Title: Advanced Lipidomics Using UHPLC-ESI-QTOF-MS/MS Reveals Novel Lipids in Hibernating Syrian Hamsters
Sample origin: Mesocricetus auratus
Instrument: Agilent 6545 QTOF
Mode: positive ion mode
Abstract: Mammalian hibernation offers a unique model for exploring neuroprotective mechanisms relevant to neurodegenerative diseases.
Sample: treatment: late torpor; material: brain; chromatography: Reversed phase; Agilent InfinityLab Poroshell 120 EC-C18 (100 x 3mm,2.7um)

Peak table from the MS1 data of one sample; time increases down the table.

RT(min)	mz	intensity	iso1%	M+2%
12.01	921.638	2.7e3	-	-
12.01	771.610	2.3e3	-	-
12.01	737.539	2.3e3	-	-
12.01	766.578	2.0e3	-	-
12.01	935.657	1.8e3	-	-
12.01	753.636	1.7e3	77	-
12.01	792.595	1.6e3	-	-
12.01	715.588	1.5e3	-	-
12.01	853.720	1.4e3	-	-
12.01	753.667	1.4e3	-	-
12.01	415.274	1.3e3	-	-
12.01	926.782	1.0e3	-	-
12.01	509.498	9.0e2	-	-
12.02	839.705	2.6e3	-	-
12.02	787.554	2.3e3	76	-
12.02	844.604	2.0e3	-	-
12.02	151.096	1.7e3	-	-
12.02	540.530	1.7e3	-	-
12.02	768.658	1.5e3	-	-
12.02	729.604	1.3e3	-	-
12.02	636.579	9.5e2	-	-
12.02	684.202	9.3e2	-	-
12.02	579.542	8.4e2	-	-
12.04	680.664	3.1e3	-	-
12.04	599.460	2.9e3	-	-
12.04	810.625	2.3e3	-	-
12.04	169.170	1.5e3	-	-
12.04	644.598	1.4e3	-	-
12.04	799.248	1.2e3	-	-
12.04	694.626	1.2e3	-	-
12.04	558.430	9.7e2	-	-
12.06	781.667	2.4e3	-	-
12.06	882.751	2.4e3	-	-
12.06	585.445	2.1e3	-	-
12.06	646.581	1.3e3	-	-
12.06	566.566	1.2e3	-	-
12.06	539.514	1.2e3	-	-
12.06	681.656	1.1e3	-	-
12.06	637.585	1.0e3	-	-
12.07	614.483	3.6e3	-	-
12.07	656.593	2.6e3	38	-
12.07	680.480	2.6e3	-	-
12.07	807.684	2.6e3	-	-
12.07	627.568	2.4e3	-	-
12.07	608.605	2.3e3	-	-
12.07	537.533	2.2e3	47	-
12.07	724.688	2.0e3	-	-
12.07	591.496	1.8e3	-	-
12.07	397.367	1.7e3	-	-
12.07	586.541	1.6e3	-	-
12.07	628.558	1.5e3	-	-
12.07	104.107	1.5e3	-	-
12.07	611.576	9.1e2	-	-
12.07	833.241	8.8e2	-	-
12.09	553.530	2.7e3	53	-
12.09	623.572	2.6e3	-	-
12.09	677.548	2.2e3	-	-
12.09	953.734	2.1e3	-	-
12.09	660.612	1.6e3	-	-
12.09	655.564	1.3e3	-	-
12.09	553.370	1.2e3	-	-
12.09	752.658	1.1e3	-	-
12.11	855.653	3.3e3	-	-
12.11	920.678	2.9e3	-	-
12.11	827.700	2.8e3	-	-
12.11	809.697	1.8e3	-	-
12.11	792.672	1.7e3	-	-
12.11	769.666	1.3e3	-	-
12.11	607.573	1.2e3	-	-
12.12	690.605	3.5e3	-	-
12.12	801.681	3.4e3	-	-
12.12	935.652	3.4e3	62	-
12.12	908.633	3.0e3	-	-
12.12	954.659	2.4e3	-	-
12.12	826.699	2.1e3	-	-
12.12	867.735	1.9e3	-	-
12.12	770.647	1.5e3	-	-
12.12	410.324	1.1e3	-	-
12.12	881.753	1.0e3	-	-
12.12	876.266	8.4e2	-	-
12.14	613.476	3.3e3	-	-
12.14	674.607	1.8e3	-	-
12.14	893.755	1.5e3	-	-
12.14	298.347	1.3e3	-	-
12.14	396.308	9.8e2	-	-
12.14	653.548	9.6e2	-	-
12.16	579.535	3.0e3	-	-
12.16	763.553	1.4e3	-	-
12.16	857.683	1.4e3	-	-
12.16	461.286	7.5e2	-	-
12.17	635.501	3.2e3	-	-
12.17	681.614	1.2e3	-	-
12.17	859.712	1.1e3	-	-
12.17	631.566	9.3e2	-	-
12.17	167.964	8.9e2	-	-
12.17	868.603	8.9e2	-	-
12.17	981.855	7.9e2	-	-
12.19	814.701	3.4e3	-	-
12.19	599.572	2.2e3	-	-
12.19	860.701	2.0e3	-	-
